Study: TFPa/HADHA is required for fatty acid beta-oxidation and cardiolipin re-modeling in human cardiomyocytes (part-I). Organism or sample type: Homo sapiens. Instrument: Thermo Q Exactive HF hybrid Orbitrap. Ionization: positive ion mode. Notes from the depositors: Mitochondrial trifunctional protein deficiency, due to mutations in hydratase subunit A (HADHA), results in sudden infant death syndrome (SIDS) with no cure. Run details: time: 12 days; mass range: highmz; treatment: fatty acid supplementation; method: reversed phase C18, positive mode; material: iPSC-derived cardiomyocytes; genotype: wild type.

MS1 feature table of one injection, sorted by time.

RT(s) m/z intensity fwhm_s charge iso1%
366 1510.1765 1.5e5 3 1 43
366 1587.1163 9.5e4 2 - -
366 1561.6165 7.3e4 3 1 60
366 1951.9168 7.1e4 3 1 73
366 1946.4063 6.5e4 3 2 118
366 1934.8961 6.2e4 3 1 94
366 1571.6117 5.4e4 2 - -
366 1937.8990 5.0e4 3 1 100
366 1910.8903 4.6e4 3 - -
366 1564.6263 4.4e4 2 1 82
366 1626.0669 4.2e4 3 - -
366 1933.4028 4.2e4 3 1 123
367 1560.0981 3.0e5 3 1 102
367 1534.0793 2.6e5 3 1 89
367 1556.0628 1.8e5 3 1 85
367 1453.1220 1.1e5 4 1 93
367 1209.7319 8.0e4 6 - -
367 1967.3985 7.0e4 2 - -
367 1924.8944 7.0e4 3 1 64
367 1537.6127 6.2e4 2 1 68
367 1945.8933 5.8e4 3 1 133
367 1921.8859 5.1e4 2 - -
367 1922.3788 5.1e4 3 1 100
367 1920.3887 4.8e4 2 - -
367 1504.1214 4.5e4 2 - -
367 1931.4036 4.5e4 2 2 118
367 1548.5994 4.4e4 2 - -
367 1943.4085 4.1e4 2 1 111
367 1911.3903 3.7e4 2 - -
367 1542.6123 3.5e4 3 - -
367 1557.6255 3.7e4 2 1 114
367 1582.0749 1.5e5 3 1 103
367 1256.0038 6.5e4 3 1 95
367 1899.8868 4.3e4 3 - -
367 1955.8904 4.0e4 2 - -
367 1555.0778 3.9e4 2 - -
367 1917.8740 3.7e4 3 1 93
367 1967.8767 3.6e4 2 - -
367 1896.8760 3.5e4 2 - -
368 1578.1405 1.3e5 4 1 93
368 1443.1121 1.2e5 3 - -
368 1472.1042 1.1e5 4 1 67
368 1448.1061 7.1e4 4 1 110
368 1494.0869 6.2e4 3 1 98
368 1210.7351 5.1e4 5 - -
368 1933.8856 4.9e4 2 - -
368 1547.5999 4.5e4 2 - -
368 1952.3961 4.2e4 1 - -
368 1511.5921 3.9e4 2 - -
368 1912.3892 3.9e4 3 - -
368 1927.8859 3.9e4 2 - -
368 1543.6091 3.8e4 2 - -
368 1926.3871 3.7e4 4 - -
368 1907.8795 4.9e4 2 - -
368 1470.0882 4.8e4 2 1 91
368 1502.1311 4.5e4 4 - -
368 1506.0455 3.7e5 2 1 80
368 1442.1081 3.7e5 3 - -
368 1608.1075 5.3e4 2 - -
368 1500.0293 4.7e4 2 1 83
368 1927.3856 3.7e4 3 - -
369 1386.1619 3.9e4 2 1 96
369 1376.1410 2.1e5 4 1 94
369 1520.0981 1.3e5 4 1 91
369 1402.1599 1.3e5 4 1 103
369 1566.1777 1.2e5 7 - -
369 1410.1620 8.3e4 3 - -
369 1542.0776 6.4e4 2 1 88
369 1609.1093 6.1e4 4 1 73
369 1487.0729 5.8e4 2 - -
369 1604.0679 4.4e4 2 - -
369 1257.0715 9.3e4 4 - -
369 1412.1750 6.3e4 3 - -
369 1630.0874 3.7e4 2 1 71
369 1308.0840 7.8e4 2 1 103
369 1540.0653 5.0e4 2 - -
369 1518.0757 1.0e5 1 1 91
369 1286.0975 4.1e4 2 1 82
370 1496.1037 1.6e5 4 1 99
370 1258.0759 7.2e4 4 1 57
370 1381.8311 4.6e4 2 1 69
370 1510.0750 2.3e5 2 1 97
370 1532.0567 1.7e5 2 1 88
370 1417.8062 1.4e5 3 1 84
370 1541.0697 5.8e4 2 - -
370 1411.1676 6.8e4 3 - -
370 1413.1772 4.1e4 3 - -
371 1474.1211 3.3e5 4 1 95
371 1344.1634 1.1e5 3 1 129
371 1517.6064 5.8e4 2 - -
371 1524.5994 5.5e4 2 - -
371 1953.8966 4.6e4 2 - -
371 1375.8212 3.6e5 4 1 73
371 1319.8584 3.1e5 4 1 67
371 1590.1706 3.0e5 5 1 85
371 1334.0825 2.5e5 3 1 98
371 1354.8954 1.7e5 4 1 89
371 1544.1946 1.7e5 4 1 58
371 1582.1803 1.7e5 4 1 97
371 1576.2068 1.5e5 3 1 94
